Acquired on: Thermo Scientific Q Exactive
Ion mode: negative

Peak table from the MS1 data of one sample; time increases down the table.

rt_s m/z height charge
172 70.926 6.1e4 -
172 434.491 6.1e4 -
172 597.494 5.5e4 -
172 333.477 5.3e4 -
172 836.009 7.7e4 -
172 695.333 6.3e4 -
173 409.986 2.7e5 -
173 358.980 2.1e5 -
173 353.987 1.8e5 -
173 411.983 1.5e5 1
173 144.067 1.3e5 -
173 110.986 6.2e4 -
173 128.952 6.1e4 -
173 438.485 5.8e4 -
173 445.322 5.8e4 -
173 180.947 5.7e4 -
173 596.496 5.5e4 -
173 72.963 5.2e4 -
173 543.493 5.1e4 -
173 595.497 5.1e4 -
173 551.993 4.5e4 -
173 141.973 4.4e4 -
174 94.991 4.1e5 -
174 460.992 3.8e5 1
174 110.917 1.8e5 -
174 497.659 1.3e5 -
174 302.981 8.4e4 -
174 125.001 8.2e4 -
174 694.002 5.6e4 -
174 552.659 4.6e4 -
174 276.479 4.6e4 -
174 199.970 4.8e5 -
174 407.989 2.2e5 -
174 515.992 2.0e5 -
174 96.988 1.9e5 -
174 146.967 1.8e5 -
174 498.990 1.8e5 -
174 489.491 1.6e5 -
174 517.989 1.5e5 1
174 332.478 1.5e5 -
174 178.950 1.4e5 -
174 488.492 1.3e5 -
174 384.483 1.2e5 -
174 381.488 1.2e5 -
174 436.488 1.1e5 -
174 97.965 1.1e5 -
174 458.995 1.0e5 -
174 435.489 1.0e5 -
174 427.654 9.9e4 -
174 176.952 9.3e4 -
174 496.993 8.8e4 -
174 694.667 7.9e4 -
174 492.486 7.8e4 1
174 487.494 6.8e4 -
174 836.674 6.5e4 3
174 116.004 5.4e4 -
174 307.974 5.3e4 -
174 444.656 5.1e4 -
174 468.980 4.9e4 -
174 300.984 4.5e4 -
175 355.984 4.8e5 -
175 246.982 4.5e5 -
175 331.480 3.6e5 -
175 327.486 3.5e5 -
175 91.967 3.4e5 -
175 299.986 3.3e5 -
175 127.943 2.7e5 -
175 357.982 2.6e5 -
175 305.977 2.6e5 -
175 383.485 1.5e5 -
175 252.973 1.5e5 -
175 408.988 1.2e5 -
175 410.985 1.0e5 -
175 513.995 9.7e4 -
175 352.989 8.9e4 -
175 326.487 8.1e4 -
175 275.481 7.0e4 -
175 695.999 6.5e4 -
175 783.005 6.1e4 -
175 428.985 5.4e4 -
175 359.979 5.3e4 -
175 380.489 5.3e4 -
175 196.973 5.0e4 -
175 445.988 4.7e4 -
175 360.977 4.7e4 -
175 544.491 4.7e4 -
175 382.486 1.5e5 -
175 499.656 1.5e5 -
175 498.325 1.4e5 1
175 102.020 1.3e5 -
175 838.005 1.1e5 1
175 491.488 1.1e5 -
175 428.320 8.5e4 -
175 426.988 6.8e4 -
175 838.670 6.0e4 3
175 514.993 6.0e4 3
175 426.323 5.8e4 -
175 155.012 5.5e4 -
175 785.002 4.9e4 -
176 117.019 3.6e5 1
